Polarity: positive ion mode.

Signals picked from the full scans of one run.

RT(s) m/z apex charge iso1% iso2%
292 331.083 7.5e2 1 21 -
292 1541.424 1.3e2 1 72 -
292 774.911 7.0e1 - - -
293 772.218 6.2e3 1 31 8
293 824.132 1.1e2 - - -
293 773.805 9.5e1 - - -
293 1595.358 7.5e1 - - -
293 825.130 1.1e2 - - -
294 655.191 6.1e2 1 31 12
294 385.131 1.5e2 - - -
295 347.083 1.8e2 - - -
295 509.133 9.4e1 - - -
296 595.177 1.2e2 - - -
296 207.069 8.4e1 - - -
297 515.159 3.9e2 1 32 -
298 567.177 9.5e1 - - -
300 671.197 1.2e2 1 43 -
300 594.274 1.1e2 - - -
301 569.322 1.3e2 2 58 -
302 639.196 1.6e3 1 33 10
303 609.193 1.3e2 - - -
303 655.195 9.3e1 1 38 -
304 609.181 1.2e2 - - -
304 141.960 6.6e1 - - -
305 577.160 1.1e3 1 33 9
307 625.181 6.6e2 1 31 -
307 741.208 8.4e2 1 42 12
308 552.264 6.6e1 - - -
308 787.216 6.8e1 1 55 -
309 801.231 3.0e2 1 40 -
309 771.217 8.0e2 1 40 12
310 639.198 8.1e1 - - -
314 209.157 1.0e2 - - -
314 353.091 5.1e2 1 20 -
315 859.196 3.6e2 - - -
318 493.119 4.6e3 - - -
318 494.131 2.1e3 - - -
318 985.267 2.0e3 1 53 18
318 495.146 6.4e2 - - -
318 492.132 1.3e2 - - -
318 1038.178 1.0e2 1 94 -
318 588.078 7.2e1 - - -
318 331.088 1.2e2 - - -
319 214.182 1.8e2 - - -
320 463.126 4.7e2 1 27 7
321 195.140 7.1e1 - - -
321 191.147 6.5e1 - - -
323 158.965 7.0e1 - - -
324 141.962 8.5e1 - - -
328 659.204 1.4e2 1 41 -
329 283.159 7.8e1 - - -
329 158.964 7.0e1 - - -
330 831.234 5.1e2 1 43 13
331 493.137 7.5e2 1 26 -
331 331.088 7.0e1 - - -
331 745.206 2.4e2 1 39 -
332 719.222 1.1e3 1 38 12
332 754.259 1.5e2 1 46 -
332 689.211 1.1e3 1 39 -
332 515.159 3.2e2 - - -
333 801.234 6.7e1 - - -
334 557.169 6.6e1 - - -
336 158.965 6.7e1 - - -
338 659.202 2.3e2 1 29 -
338 468.244 8.6e1 - - -
339 599.309 9.4e1 - - -
340 801.230 5.4e2 1 40 14
343 689.212 1.1e3 1 37 11
344 771.219 1.2e2 - - -
346 213.152 1.0e2 - - -
347 411.042 4.1e2 1 25 -
348 331.087 8.4e1 - - -
348 579.137 1.9e2 - - -
348 982.808 8.9e1 - - -
351 557.169 3.7e2 1 33 -
351 113.964 6.5e1 - - -
352 113.967 6.5e1 - - -
360 211.135 9.3e1 - - -
363 699.197 9.2e1 1 46 -
364 659.206 7.7e1 1 49 -
364 775.215 6.9e1 - - -
367 689.209 2.0e2 - - -
367 689.216 1.9e2 1 45 -
372 557.172 7.7e1 1 38 -
378 689.211 7.8e1 - - -
381 430.139 7.7e1 - - -
382 778.234 7.1e1 - - -
386 761.231 1.4e3 1 42 13
386 557.168 7.1e2 1 30 -
386 796.269 3.3e2 1 44 17
386 801.228 1.4e2 - - -
386 873.179 1.1e2 - - -
397 141.961 9.7e1 - - -
401 113.966 8.2e1 - - -
403 158.965 9.0e1 - - -
418 599.308 6.9e1 - - -
419 158.964 9.9e1 - - -
422 332.089 9.6e1 1 27 -
423 528.161 8.7e1 - - -
425 712.377 7.3e1 - - -
